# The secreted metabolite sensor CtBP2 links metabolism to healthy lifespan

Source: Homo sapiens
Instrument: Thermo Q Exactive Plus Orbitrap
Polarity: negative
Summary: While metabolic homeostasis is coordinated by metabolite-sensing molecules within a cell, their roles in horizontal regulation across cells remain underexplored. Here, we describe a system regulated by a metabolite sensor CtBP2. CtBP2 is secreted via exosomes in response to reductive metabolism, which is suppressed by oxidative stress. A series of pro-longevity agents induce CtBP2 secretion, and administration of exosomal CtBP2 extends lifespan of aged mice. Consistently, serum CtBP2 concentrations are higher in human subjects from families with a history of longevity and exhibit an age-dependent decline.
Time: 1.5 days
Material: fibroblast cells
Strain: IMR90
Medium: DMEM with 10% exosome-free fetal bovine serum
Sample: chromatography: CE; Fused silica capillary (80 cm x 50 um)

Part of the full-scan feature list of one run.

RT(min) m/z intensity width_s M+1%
21.15 76.970 2.1e4 5 -
21.18 174.947 5.5e4 22 -
21.21 94.981 5.7e4 6 -
21.21 98.974 1.1e4 32 -
21.23 96.960 9.3e3 2 -
21.25 75.561 2.0e4 5 -
21.26 108.996 3.8e4 2 -
21.26 78.958 6.0e3 4 -
21.26 96.960 9.8e3 4 -
21.27 176.936 5.8e4 19 -
21.28 108.996 4.3e4 4 -
21.30 94.981 6.1e4 3 -
21.30 75.562 2.4e4 7 -
21.32 76.970 2.1e4 6 -
21.34 555.994 5.7e3 15 -
21.42 75.561 2.4e4 7 -
21.44 96.960 9.8e3 3 -
21.45 444.972 1.1e4 5 -
21.45 494.969 8.8e3 6 13
21.45 96.968 7.2e3 6 -
21.46 176.936 5.1e4 7 -
21.47 96.960 8.1e3 3 -
21.48 76.970 2.0e4 16 -
21.50 174.947 4.9e4 7 -
21.50 108.996 4.2e4 4 -
21.50 158.925 1.5e4 8 -
21.54 75.561 2.1e4 5 -
21.58 94.981 6.0e4 36 -
21.58 176.936 5.5e4 6 -
21.58 108.996 4.3e4 6 -
21.59 174.947 5.1e4 19 -
21.64 75.561 1.9e4 7 -
21.65 158.925 1.6e4 13 -
21.67 76.970 1.8e4 3 -
21.71 96.960 7.9e3 3 -
21.71 80.963 6.7e3 12 -
21.73 141.017 1.7e4 282 -
21.76 76.970 2.1e4 6 -
21.78 75.561 2.2e4 6 -
21.80 176.936 5.5e4 12 -
21.80 73.029 1.4e4 30 -
21.80 98.974 1.0e4 16 -
21.82 76.970 1.9e4 4 -
21.84 108.996 3.9e4 6 -
21.84 158.925 1.4e4 4 -
21.88 75.561 2.2e4 5 -
21.89 279.048 1.9e5 2 -
21.89 241.093 1.5e5 2 9
21.89 377.025 6.9e4 2 -
21.89 371.136 2.3e4 3 -
21.89 389.290 8.5e3 11 29
21.89 163.061 7.6e3 3 -
21.89 594.963 7.4e3 3 -
21.90 146.046 9.2e3 2 -
21.90 494.969 7.6e3 5 -
21.90 544.966 7.6e3 3 -
21.92 96.968 8.8e3 9 -
21.92 96.960 8.6e3 2 -
21.96 108.996 4.0e4 4 -
21.96 96.960 6.8e3 5 -
21.98 181.072 2.7e5 3 5
21.98 279.048 8.6e4 3 8
21.98 241.093 7.2e4 3 9
21.98 377.025 3.6e4 3 -
21.98 146.046 1.1e4 3 -
21.98 371.136 1.0e4 2 -
22.01 76.970 2.3e4 4 -
22.01 98.974 1.0e4 10 -
22.01 594.962 8.3e3 3 -
22.01 644.959 6.5e3 3 -
22.01 555.994 5.6e3 4 -
22.02 339.199 1.6e4 3 19
22.02 284.267 9.1e3 15 -
22.02 544.966 7.3e3 3 -
22.02 437.176 6.0e3 6 18
22.04 444.972 1.5e4 6 -
22.08 176.936 5.3e4 11 -
22.09 108.996 4.2e4 2 2
22.09 76.970 2.1e4 4 -
22.10 158.925 1.6e4 19 -
22.14 80.963 6.8e3 10 -
22.15 94.980 5.9e4 21 -
22.15 176.936 5.7e4 5 -
22.16 98.974 1.1e4 8 -
22.17 76.970 2.4e4 5 -
22.18 108.996 4.4e4 6 -
22.22 108.996 3.6e4 4 -
22.22 110.985 9.7e3 276 -
22.23 80.963 6.0e3 2 -
22.25 76.970 2.2e4 3 -
22.28 176.936 5.8e4 3 -
22.30 98.974 1.0e4 3 -
22.30 694.956 7.4e3 2 -
22.30 644.959 7.2e3 3 -
22.30 594.962 6.3e3 6 -
22.31 176.936 5.4e4 2 -
22.33 75.561 2.9e4 15 -
22.34 108.996 4.0e4 2 -
22.38 73.029 1.4e4 5 -
22.39 94.981 6.3e4 6 -
22.39 176.936 5.3e4 9 -
22.40 76.970 2.2e4 13 -
22.41 158.925 1.6e4 25 -
22.44 174.947 5.1e4 28 -
22.44 108.996 4.5e4 6 -
22.44 73.029 1.4e4 13 -
22.44 555.994 6.4e3 11 -
22.45 98.974 1.0e4 18 -
22.46 108.996 4.2e4 2 -
22.48 108.996 4.0e4 3 2
22.50 75.561 2.3e4 7 -
22.52 96.960 7.4e3 2 -
22.54 80.963 7.6e3 5 -
22.54 108.996 4.4e4 9 -
22.54 76.970 2.0e4 8 -
22.55 555.993 6.3e3 8 -
22.60 75.561 2.4e4 6 -
22.60 80.963 6.5e3 4 -
22.62 80.963 5.7e3 4 -
22.64 444.972 9.1e3 4 -
22.64 96.960 8.6e3 5 -
22.64 544.966 6.2e3 3 -
22.64 494.969 5.5e3 3 -
22.67 176.936 5.7e4 14 -
22.67 76.970 1.9e4 4 -
22.67 73.029 1.3e4 3 -
22.69 108.996 4.3e4 5 -
22.70 181.072 3.1e4 4 -
22.70 279.048 1.0e4 4 -
22.70 241.093 9.8e3 4 -
22.71 155.002 1.4e4 16 -
22.73 98.974 1.0e4 11 -
22.76 94.981 6.0e4 9 -
22.76 108.996 4.3e4 5 -
22.76 555.993 5.8e3 5 -
22.79 76.970 2.2e4 6 -
22.80 176.936 5.8e4 15 -
22.80 144.992 5.3e3 125 -
22.81 75.561 2.2e4 5 -
22.82 158.925 1.4e4 9 -
22.82 73.029 1.4e4 12 -
22.85 174.947 5.1e4 13 -
22.86 108.996 4.1e4 6 -
22.87 76.970 2.1e4 6 -
22.90 108.996 4.1e4 4 -
22.90 279.048 1.2e4 3 -
22.90 98.974 1.1e4 11 -
22.92 174.947 4.8e4 4 -
22.94 94.980 6.0e4 5 -
22.94 108.996 4.4e4 6 -
